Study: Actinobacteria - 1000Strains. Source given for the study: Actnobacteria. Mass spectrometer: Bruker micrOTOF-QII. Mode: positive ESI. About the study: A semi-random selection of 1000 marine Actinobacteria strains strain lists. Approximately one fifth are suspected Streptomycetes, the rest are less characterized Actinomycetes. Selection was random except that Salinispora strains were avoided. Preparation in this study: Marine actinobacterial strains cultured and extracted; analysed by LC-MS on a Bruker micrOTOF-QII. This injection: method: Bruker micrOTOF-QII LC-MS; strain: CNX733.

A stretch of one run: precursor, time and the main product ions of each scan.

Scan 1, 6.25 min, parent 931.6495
{"data": [[259.098, 8], [277.109, 9], [287.090, 9], [305.100, 18], [323.111, 23], [326.173, 14], [344.183, 8], [372.178, 7], [865.504, 10], [868.609, 7], [871.622, 13], [928.636, 44], [929.644, 43], [931.648, 100]]}

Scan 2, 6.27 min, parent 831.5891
{"data": [[288.164, 7], [334.162, 5], [335.214, 5], [546.290, 5], [598.408, 4], [607.347, 6], [658.444, 5], [710.552, 4], [719.478, 11], [720.479, 4], [770.546, 9], [828.560, 9], [829.572, 9], [831.591, 100]]}

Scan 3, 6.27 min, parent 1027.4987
{"data": [[345.023, 4], [400.177, 7], [401.180, 3], [418.193, 8], [609.263, 14], [610.269, 10], [891.524, 100], [892.529, 61], [893.527, 17], [894.533, 4], [959.511, 8], [960.506, 6], [966.702, 7], [967.708, 7]]}

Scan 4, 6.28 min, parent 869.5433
{"data": [[339.290, 6], [379.281, 11], [380.293, 6], [605.294, 13], [643.525, 100], [644.530, 38], [645.531, 10], [865.508, 22], [866.512, 14], [867.514, 10], [869.537, 29]]}

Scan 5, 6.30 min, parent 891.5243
{"data": [[270.984, 3], [327.230, 4], [329.029, 3], [609.269, 44], [610.273, 12], [611.274, 4], [891.525, 100]]}

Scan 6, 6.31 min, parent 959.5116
{"data": [[609.266, 28], [610.271, 7], [611.270, 2], [891.525, 100], [892.527, 61], [893.527, 16], [894.531, 5], [959.514, 4]]}

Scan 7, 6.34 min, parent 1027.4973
{"data": [[226.946, 5], [345.025, 5], [354.171, 10], [400.185, 7], [418.182, 14], [609.269, 19], [891.526, 100], [892.523, 61], [893.523, 19], [894.536, 5], [959.517, 12], [960.513, 9], [966.706, 10], [968.685, 5]]}

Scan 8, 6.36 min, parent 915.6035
{"data": [[571.311, 1], [753.550, 6], [754.552, 3], [755.559, 1], [915.606, 100]]}

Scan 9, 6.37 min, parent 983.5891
{"data": [[645.346, 4], [753.551, 4], [915.605, 100], [916.606, 53], [917.611, 13], [918.616, 3], [937.588, 7], [938.595, 5]]}

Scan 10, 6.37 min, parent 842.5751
{"data": [[272.165, 5], [300.161, 11], [318.171, 8], [328.158, 8], [346.166, 16], [498.287, 4], [610.409, 5], [670.430, 9], [671.431, 4], [722.532, 5], [733.490, 4], [782.559, 11], [783.561, 5], [842.581, 100]]}

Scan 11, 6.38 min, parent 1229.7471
{"data": [[891.528, 2], [1129.662, 3], [1144.683, 4], [1145.662, 2], [1202.742, 2], [1227.732, 3], [1229.750, 100]]}

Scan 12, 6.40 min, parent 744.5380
{"data": [[233.083, 13], [251.093, 49], [460.268, 9], [521.308, 29], [570.375, 8], [572.389, 14], [632.411, 8], [633.430, 29], [684.526, 19], [687.480, 9], [742.529, 15], [744.540, 100]]}

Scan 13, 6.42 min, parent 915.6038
{"data": [[753.551, 7], [754.551, 3], [755.553, 1], [915.605, 100]]}

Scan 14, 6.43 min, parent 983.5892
{"data": [[645.349, 4], [646.343, 2], [753.544, 3], [915.605, 100], [916.607, 54], [917.608, 16], [918.604, 3], [937.583, 6], [938.587, 5]]}

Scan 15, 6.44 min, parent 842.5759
{"data": [[226.950, 27], [300.159, 12], [346.166, 15], [347.169, 7], [362.927, 27], [430.915, 21], [498.890, 6], [733.483, 9], [782.556, 11], [783.565, 13], [784.591, 6], [839.555, 7], [840.609, 6], [842.578, 100]]}

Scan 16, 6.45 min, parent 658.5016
{"data": [[207.064, 29], [225.078, 33], [377.197, 17], [489.315, 26], [546.376, 35], [549.339, 23], [601.446, 49], [658.505, 100]]}

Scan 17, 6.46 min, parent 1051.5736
{"data": [[430.917, 7], [915.606, 100], [916.608, 46], [917.618, 13], [937.588, 9], [938.594, 6]]}

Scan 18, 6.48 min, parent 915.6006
{"data": [[753.548, 7], [754.538, 2], [915.601, 100]]}

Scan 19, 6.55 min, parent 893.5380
{"data": [[270.988, 5], [329.027, 4], [329.244, 4], [609.269, 21], [610.271, 9], [611.282, 20], [612.290, 7], [613.288, 2], [891.517, 5], [893.541, 100]]}

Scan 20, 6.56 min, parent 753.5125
{"data": [[497.272, 17], [511.288, 9], [512.295, 4], [577.473, 5], [584.392, 7], [644.419, 5], [709.382, 4], [711.385, 6], [749.563, 4], [750.545, 8], [753.512, 100]]}

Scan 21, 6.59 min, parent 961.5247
{"data": [[226.952, 3], [362.926, 2], [609.265, 12], [610.273, 4], [611.280, 15], [891.510, 2], [893.539, 100], [894.541, 51], [895.544, 21], [896.542, 5]]}

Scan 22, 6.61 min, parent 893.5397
{"data": [[270.984, 5], [327.226, 3], [328.229, 1], [329.027, 4], [329.242, 2], [609.269, 24], [610.268, 7], [611.283, 26], [612.292, 7], [613.283, 3], [891.527, 1], [893.542, 100]]}

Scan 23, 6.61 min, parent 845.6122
{"data": [[279.089, 7], [297.100, 3], [561.344, 6], [621.359, 4], [673.462, 10], [730.518, 4], [733.487, 11], [734.495, 5], [735.504, 3], [785.592, 9], [786.595, 5], [842.643, 20], [843.629, 16], [845.613, 100]]}

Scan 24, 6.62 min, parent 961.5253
{"data": [[609.268, 9], [610.267, 3], [611.285, 10], [612.282, 2], [893.541, 100], [894.542, 46], [895.542, 15], [896.548, 3], [958.658, 3], [959.666, 4], [961.538, 3]]}

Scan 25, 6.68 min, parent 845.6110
{"data": [[279.087, 8], [305.170, 3], [561.342, 6], [562.343, 3], [621.359, 3], [673.464, 9], [674.464, 6], [733.481, 7], [734.500, 5], [785.592, 8], [786.595, 5], [842.643, 9], [843.637, 7], [845.613, 100]]}

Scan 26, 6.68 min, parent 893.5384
{"data": [[270.988, 4], [327.227, 1], [329.031, 3], [329.243, 1], [507.324, 1], [609.268, 17], [610.271, 8], [611.283, 17], [612.283, 4], [613.291, 3], [614.284, 1], [893.541, 100]]}

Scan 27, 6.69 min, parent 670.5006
{"data": [[334.134, 3], [446.251, 15], [447.256, 6], [558.379, 20], [559.380, 6], [670.502, 100]]}

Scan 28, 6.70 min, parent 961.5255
{"data": [[226.951, 2], [349.132, 3], [609.266, 11], [610.280, 3], [611.286, 13], [612.283, 3], [893.540, 100], [894.545, 54], [895.546, 19], [896.542, 5], [958.669, 6], [959.666, 6]]}

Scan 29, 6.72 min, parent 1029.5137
{"data": [[609.263, 7], [611.281, 10], [893.542, 100], [894.544, 45], [895.546, 18], [961.537, 8], [962.529, 4], [983.502, 4], [1026.719, 14], [1027.725, 14]]}

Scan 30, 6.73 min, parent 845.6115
{"data": [[207.102, 3], [279.091, 10], [280.091, 4], [297.094, 3], [561.340, 5], [673.465, 10], [674.469, 4], [733.487, 6], [734.498, 5], [785.594, 12], [786.596, 6], [842.650, 9], [843.633, 6], [845.613, 100]]}

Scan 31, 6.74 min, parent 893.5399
{"data": [[226.950, 1], [270.990, 3], [327.229, 2], [329.029, 6], [329.246, 2], [509.345, 1], [609.269, 23], [610.274, 6], [611.284, 25], [612.289, 6], [613.290, 2], [893.542, 100]]}

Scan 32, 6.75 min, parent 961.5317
{"data": [[226.953, 2], [270.990, 3], [349.128, 2], [609.266, 9], [610.270, 2], [611.284, 14], [893.543, 100], [894.544, 38], [895.548, 15], [896.543, 4], [897.553, 2], [958.661, 10], [959.664, 10]]}

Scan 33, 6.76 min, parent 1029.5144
{"data": [[345.028, 4], [609.281, 5], [610.272, 4], [611.285, 6], [893.541, 100], [894.544, 59], [895.545, 21], [896.548, 5], [961.527, 9], [962.523, 7], [967.731, 5], [1026.720, 9], [1027.730, 14]]}

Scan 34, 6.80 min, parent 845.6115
{"data": [[279.088, 14], [280.094, 2], [297.099, 5], [561.340, 4], [622.364, 2], [673.466, 9], [674.471, 4], [733.492, 5], [734.498, 3], [785.600, 6], [786.604, 3], [842.646, 9], [843.642, 8], [845.615, 100]]}

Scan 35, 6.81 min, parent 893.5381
{"data": [[270.987, 7], [305.167, 2], [327.228, 3], [329.029, 5], [329.246, 2], [608.428, 2], [609.270, 18], [610.266, 5], [611.285, 21], [612.289, 4], [613.289, 2], [893.540, 100]]}

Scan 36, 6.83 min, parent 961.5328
{"data": [[226.946, 3], [349.126, 6], [609.267, 12], [610.284, 4], [611.283, 14], [755.501, 5], [756.504, 7], [757.518, 3], [893.543, 100], [894.548, 42], [895.549, 16], [896.546, 5], [958.660, 9], [959.669, 10]]}

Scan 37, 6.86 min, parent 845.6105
{"data": [[279.088, 16], [280.089, 4], [297.100, 7], [561.333, 4], [562.342, 6], [673.464, 9], [674.461, 5], [731.532, 4], [733.488, 7], [785.593, 8], [786.593, 7], [842.642, 14], [843.649, 10], [845.610, 100]]}

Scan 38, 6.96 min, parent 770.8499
{"data": [[226.950, 15], [362.926, 6], [430.916, 3], [469.279, 3], [497.272, 18], [498.277, 6], [499.277, 3], [525.305, 7], [526.309, 3], [527.317, 2], [591.493, 5], [592.496, 3], [767.528, 100], [768.534, 65]]}

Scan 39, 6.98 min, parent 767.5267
{"data": [[226.949, 5], [294.938, 2], [362.928, 3], [430.909, 2], [453.289, 2], [469.276, 2], [497.273, 16], [498.281, 3], [499.289, 2], [525.305, 10], [526.308, 3], [591.485, 4], [592.505, 1], [767.528, 100]]}

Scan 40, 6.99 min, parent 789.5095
{"data": [[226.950, 5], [279.047, 8], [315.227, 5], [519.250, 27], [520.256, 15], [547.284, 16], [548.290, 8], [789.511, 100]]}

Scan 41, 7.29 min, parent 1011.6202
{"data": [[673.375, 4], [695.354, 3], [713.370, 3], [781.583, 3], [943.633, 100], [944.639, 55], [945.643, 16], [946.642, 3], [965.615, 9], [966.622, 5]]}

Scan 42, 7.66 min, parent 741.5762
{"data": [[169.056, 1], [415.315, 1], [442.290, 2], [455.293, 1], [459.320, 17], [460.324, 5], [613.520, 1], [614.504, 1], [696.556, 3], [697.555, 1], [724.548, 2], [725.545, 1], [738.545, 1], [741.578, 100]]}

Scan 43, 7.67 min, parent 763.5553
{"data": [[327.230, 3], [463.290, 3], [464.279, 3], [481.302, 60], [482.307, 20], [483.309, 3], [535.328, 4], [536.330, 4], [647.448, 5], [648.454, 5], [759.576, 20], [760.577, 38], [761.584, 13], [763.558, 100]]}

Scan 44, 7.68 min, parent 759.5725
{"data": [[423.201, 4], [481.297, 9], [517.309, 1], [518.310, 1], [535.325, 13], [536.327, 4], [537.332, 1], [647.450, 24], [648.455, 9], [649.460, 2], [757.558, 1], [759.575, 100]]}

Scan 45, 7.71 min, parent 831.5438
{"data": [[226.949, 3], [327.227, 3], [481.300, 33], [482.304, 10], [759.567, 7], [760.582, 6], [761.573, 3], [763.559, 100], [764.562, 48], [765.562, 9]]}

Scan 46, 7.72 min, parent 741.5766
{"data": [[414.305, 2], [442.293, 2], [459.322, 20], [460.326, 5], [613.522, 2], [696.551, 3], [697.560, 1], [724.548, 2], [725.559, 1], [738.552, 1], [741.579, 100]]}

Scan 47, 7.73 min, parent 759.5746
{"data": [[327.236, 1], [420.887, 1], [423.200, 3], [481.302, 7], [517.320, 2], [535.325, 8], [536.330, 5], [537.326, 2], [647.452, 16], [648.458, 8], [649.466, 2], [757.537, 2], [759.577, 100]]}

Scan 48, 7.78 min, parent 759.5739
{"data": [[226.949, 4], [405.186, 2], [423.203, 8], [517.310, 4], [535.325, 14], [536.324, 4], [647.452, 23], [648.458, 11], [759.578, 100]]}

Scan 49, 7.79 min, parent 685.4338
{"data": [[685.438, 100]]}

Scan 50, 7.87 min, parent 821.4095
{"data": [[685.438, 100], [686.441, 52], [687.447, 11]]}

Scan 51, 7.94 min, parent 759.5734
{"data": [[226.950, 3], [423.199, 4], [535.326, 9], [536.328, 3], [647.450, 20], [648.455, 7], [759.576, 100]]}

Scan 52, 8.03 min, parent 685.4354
{"data": [[685.436, 100]]}

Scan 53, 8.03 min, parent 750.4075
{"data": [[387.214, 3], [693.350, 12], [694.351, 5], [695.348, 4], [696.353, 2], [709.379, 100], [710.383, 53], [711.380, 57], [712.385, 15]]}

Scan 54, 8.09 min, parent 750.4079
{"data": [[653.318, 2], [693.346, 12], [694.350, 4], [695.346, 5], [709.380, 100], [710.383, 54], [711.380, 49], [712.381, 15]]}

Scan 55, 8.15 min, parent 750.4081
{"data": [[653.317, 2], [693.349, 10], [694.351, 4], [695.347, 5], [709.381, 100], [710.384, 49], [711.380, 47], [712.381, 12]]}

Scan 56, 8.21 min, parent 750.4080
{"data": [[693.349, 9], [694.352, 3], [695.349, 4], [709.382, 100], [710.384, 44], [711.381, 39], [712.382, 11]]}

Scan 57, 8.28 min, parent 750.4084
{"data": [[653.316, 2], [693.347, 11], [694.351, 5], [695.349, 4], [709.382, 100], [710.384, 48], [711.381, 43], [712.381, 11]]}
